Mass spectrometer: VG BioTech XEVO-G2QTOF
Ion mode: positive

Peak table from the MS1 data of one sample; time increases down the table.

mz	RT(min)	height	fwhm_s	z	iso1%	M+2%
90.505	9.20	4.0e2	9	-	-	-
261.221	9.20	1.9e2	4	-	-	-
648.191	9.20	1.3e2	4	-	-	-
188.961	9.20	1.4e2	4	-	-	-
113.016	9.20	2.6e2	9	-	-	-
335.261	9.20	1.4e2	2	-	-	-
393.052	9.21	1.5e2	1	-	-	-
110.019	9.21	2.2e2	4	-	-	-
149.929	9.21	2.0e2	7	-	-	-
158.962	9.21	1.9e2	3	-	-	-
381.072	9.21	1.7e2	4	-	-	-
94.043	9.22	2.3e2	4	-	-	-
158.959	9.22	2.3e2	5	-	-	-
553.288	9.22	1.9e2	2	-	-	-
153.127	9.22	1.9e2	1	-	-	-
182.963	9.22	1.4e2	4	-	-	-
128.105	9.22	1.2e2	3	-	-	-
156.992	9.22	1.5e2	5	-	-	-
527.193	9.22	1.4e2	3	-	-	-
190.956	9.23	1.6e2	7	-	-	-
511.196	9.25	1.4e2	4	-	-	-
141.983	9.26	2.1e2	3	-	-	-
106.085	9.26	1.8e2	3	-	-	-
112.518	9.26	3.1e2	3	-	-	-
186.978	9.26	2.9e2	3	-	-	-
213.188	9.26	1.3e2	5	-	-	-
284.908	9.26	1.6e2	4	-	-	-
279.232	9.27	2.5e2	6	-	-	-
148.057	9.27	1.6e2	6	-	-	-
90.506	9.27	5.2e2	1	-	-	-
224.163	9.27	2.9e2	3	-	-	-
449.102	9.28	3.7e2	8	-	-	-
130.006	9.29	1.2e2	4	-	-	-
223.987	9.29	2.7e2	1	-	-	-
255.232	9.29	2.4e2	6	-	-	-
158.000	9.29	2.0e2	3	-	-	-
188.957	9.29	1.8e2	4	-	-	-
140.998	9.29	1.7e2	2	-	-	-
148.062	9.30	2.2e2	8	-	-	-
140.991	9.30	1.3e2	2	-	-	-
516.387	9.30	1.3e2	2	-	-	-
171.149	9.30	1.2e2	2	-	-	-
142.122	9.30	2.3e2	3	-	-	-
478.287	9.30	1.4e2	3	-	-	-
186.979	9.31	2.3e2	2	-	-	-
520.339	9.31	2.1e2	2	-	-	-
94.044	9.31	1.6e2	3	-	-	-
182.958	9.31	1.3e2	2	-	-	-
112.518	9.32	2.8e2	1	-	-	-
151.034	9.32	1.4e2	5	-	-	-
90.511	9.32	1.4e2	2	-	-	-
281.246	9.32	2.8e2	3	-	-	-
131.535	9.32	1.6e2	2	-	-	-
114.017	9.32	1.6e2	1	-	-	-
520.322	9.32	1.4e2	2	-	-	-
99.511	9.32	1.3e2	2	-	-	-
91.502	9.33	2.0e2	4	-	-	-
110.017	9.33	1.7e2	1	-	-	-
111.523	9.34	4.2e2	3	-	-	-
520.351	9.34	2.2e2	5	-	-	-
158.003	9.34	1.8e2	1	-	-	-
112.515	9.34	1.2e2	1	-	-	-
648.216	9.34	2.2e2	1	-	-	-
182.964	9.34	1.4e2	2	-	-	-
327.381	9.34	1.3e2	3	-	-	-
106.086	9.34	1.4e2	2	-	-	-
141.981	9.35	2.9e2	3	-	-	-
85.077	9.35	1.6e2	2	-	-	-
186.983	9.36	2.8e2	3	-	-	-
223.988	9.36	2.5e2	2	-	-	-
147.931	9.36	1.8e2	5	-	-	-
188.954	9.36	1.6e2	2	-	-	-
148.058	9.36	2.0e2	3	-	-	-
355.104	9.36	2.3e2	2	-	-	-
153.128	9.36	1.6e2	4	-	-	-
251.140	9.36	1.4e2	2	-	-	-
241.212	9.37	1.4e2	2	-	-	-
267.171	9.37	1.7e2	3	-	-	-
326.372	9.38	2.7e2	4	-	-	-
91.504	9.38	2.1e2	7	-	-	-
195.995	9.38	1.5e2	1	-	-	-
142.122	9.40	2.3e2	4	-	-	-
110.018	9.40	2.1e2	3	-	-	-
297.240	9.40	1.6e2	5	-	-	-
188.958	9.40	2.0e2	5	-	-	-
158.961	9.40	1.9e2	4	-	-	-
101.071	9.43	1.3e2	4	-	-	-
190.954	9.43	1.3e2	5	-	-	-
186.978	9.43	2.5e2	8	-	-	-
449.105	9.44	4.4e2	11	-	-	-
131.532	9.44	1.9e2	8	-	-	-
112.518	9.45	2.5e2	5	-	-	-
140.994	9.45	2.4e2	9	-	-	-
156.990	9.45	2.0e2	6	-	-	-
149.931	9.45	1.4e2	4	-	-	-
284.903	9.45	1.4e2	1	-	-	-
165.984	9.45	1.3e2	2	-	-	-
255.227	9.45	1.3e2	5	-	-	-
94.045	9.45	2.2e2	1	-	-	-
111.525	9.46	3.2e2	2	-	-	-
